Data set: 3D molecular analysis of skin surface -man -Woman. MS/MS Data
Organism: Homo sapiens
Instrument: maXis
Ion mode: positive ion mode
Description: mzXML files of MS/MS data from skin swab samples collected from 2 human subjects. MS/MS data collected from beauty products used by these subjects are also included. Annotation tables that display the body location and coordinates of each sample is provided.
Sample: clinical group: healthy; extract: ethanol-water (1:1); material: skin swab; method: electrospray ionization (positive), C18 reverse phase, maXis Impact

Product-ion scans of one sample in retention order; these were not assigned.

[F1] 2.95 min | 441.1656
173.1321 25
185.0391 21
249.1133 32
258.1148 21
265.1379 35
291.1701 21
315.1605 24
377.1041 24
378.0865 23
441.1704 100

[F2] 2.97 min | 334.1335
105.0337 54
146.0563 50
149.0616 100
167.0711 51
177.0652 50
209.0642 54
223.1001 42
258.9853 52
300.1535 47
317.0715 47

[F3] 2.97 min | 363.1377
126.1024 85
164.0747 69
236.8225 89
243.0128 74
257.0908 100
271.7033 80
290.0877 75
304.2605 98
316.0976 89
322.9784 100

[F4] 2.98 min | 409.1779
138.9879 11
258.1339 16
273.0368 13
276.1536 11
325.1531 11
341.0885 14
371.9618 13
388.2783 16
400.1810 16
409.1820 100

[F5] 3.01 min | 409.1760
116.1163 12
151.0925 9
169.0914 12
209.0769 9
227.0581 17
259.0683 9
278.1382 9
341.6547 13
407.3234 11
409.1815 100

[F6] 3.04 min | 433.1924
221.1124 65
222.0843 78
265.1130 69
300.2083 85
347.0988 72
377.1772 100
387.1689 76
416.1558 68
417.0251 68
417.1430 78

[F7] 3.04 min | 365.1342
163.1554 18
167.0743 22
169.0732 21
233.0698 18
292.0501 18
295.1570 19
314.1116 19
320.0800 20
349.1487 19
365.1348 100

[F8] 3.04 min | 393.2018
149.0905 74
173.1369 65
186.8819 86
193.0875 67
207.0973 62
211.0284 100
231.1140 74
239.0511 68
281.1281 64
384.1671 73

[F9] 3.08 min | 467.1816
167.0710 21
179.0668 23
195.1116 27
281.1337 23
283.1163 23
329.1455 22
366.1043 23
372.1116 27
401.4323 24
467.1859 100

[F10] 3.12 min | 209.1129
110.0363 57
119.0832 61
121.1039 48
149.0931 57
149.1417 63
151.0705 34
163.1098 39
167.1405 47
207.1060 45
209.1132 100

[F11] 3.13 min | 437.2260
195.0753 69
239.1127 75
240.1634 69
266.1641 69
295.8824 80
303.0914 88
320.3615 100
335.1485 88
389.0315 69
434.2127 72

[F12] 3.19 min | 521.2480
141.0699 7
265.1425 7
279.1190 9
281.1341 9
335.1597 6
376.1539 7
447.6620 7
477.0992 8
519.1404 8
521.2548 100

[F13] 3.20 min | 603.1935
136.0982 100
161.0977 95
250.1152 91
303.2060 93
325.1711 89
337.1083 84
365.1332 82
473.1469 95
524.6272 96
600.9863 100

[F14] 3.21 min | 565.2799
138.0719 57
165.0576 51
232.0714 56
237.0553 53
267.1547 100
524.4221 74
557.7384 60
563.1302 54
563.1990 55
565.2872 96

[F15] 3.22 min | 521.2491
181.0518 100
190.0982 71
195.1004 70
231.0688 73
248.9216 68
265.1553 79
300.2051 91
311.1382 64
428.1294 96
519.1526 75

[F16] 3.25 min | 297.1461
131.0491 34
173.1373 27
187.0589 31
205.0289 32
211.0749 100
225.0955 40
249.0974 28
279.1430 38
280.1368 34
295.1530 28

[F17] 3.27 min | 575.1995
167.0725 23
181.0407 15
209.0843 16
284.1520 18
289.0377 16
318.0716 17
337.0534 19
362.1317 16
471.1704 18
575.2081 100

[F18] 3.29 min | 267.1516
128.0628 39
153.1350 38
161.9933 43
190.0658 55
207.1042 76
217.0842 54
249.1123 100
250.1128 60
255.7922 50
265.1428 82

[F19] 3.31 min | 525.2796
137.0602 98
151.0731 48
153.0045 51
169.0502 44
188.0812 46
219.1057 49
246.1411 45
267.1532 69
322.9606 45
327.1594 100

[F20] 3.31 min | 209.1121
113.0634 17
118.0375 16
127.0788 18
148.9474 16
153.0538 15
167.0711 15
181.0807 18
207.0987 32
207.1320 16
209.1155 100

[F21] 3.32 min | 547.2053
137.0659 38
145.0527 33
183.0357 30
265.1413 32
283.1566 40
321.1318 34
342.2550 37
461.1325 31
545.1949 80
547.2125 100

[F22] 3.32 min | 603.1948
160.0914 66
165.0552 88
198.0670 68
266.9638 86
341.1671 66
407.0388 100
411.1086 77
445.2651 63
579.2302 72
600.8304 82

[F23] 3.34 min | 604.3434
178.1145 57
197.0625 60
244.1279 49
307.1517 51
337.1046 80
365.1253 62
394.2388 50
405.1294 53
587.3179 89
604.3495 100

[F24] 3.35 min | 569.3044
171.0824 20
249.1069 26
307.1512 38
309.1718 20
313.0580 19
325.1854 20
357.1193 22
436.1312 20
452.2343 20
569.3120 100

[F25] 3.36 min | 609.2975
165.0959 12
295.1024 11
296.8247 11
349.1712 12
365.1384 19
367.2018 13
370.1521 14
503.3211 11
560.6656 11
609.3058 100

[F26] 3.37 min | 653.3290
181.0510 35
323.1821 20
341.8167 26
369.2210 31
403.1286 26
473.6880 22
549.6219 21
581.8240 24
637.1779 22
653.3370 100

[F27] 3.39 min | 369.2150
97.8600 42
218.1257 76
221.1185 39
236.1407 75
237.1411 48
285.0788 41
360.1006 39
367.1779 66
367.1890 100
367.2127 67

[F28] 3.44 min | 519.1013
177.0879 80
197.0819 80
251.1213 85
265.1357 82
291.1256 78
297.1642 80
401.1967 83
486.5486 78
507.5001 85
516.1950 100

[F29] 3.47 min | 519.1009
114.1049 77
194.0677 87
211.0980 100
225.0546 87
364.2256 80
386.0854 85
404.1646 77
425.1532 89
444.6772 97
503.7145 85

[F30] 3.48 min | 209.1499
103.0543 84
107.0979 86
109.1052 73
119.0452 69
122.0367 86
151.0780 69
165.1294 77
175.1547 72
191.0714 80
200.1087 100
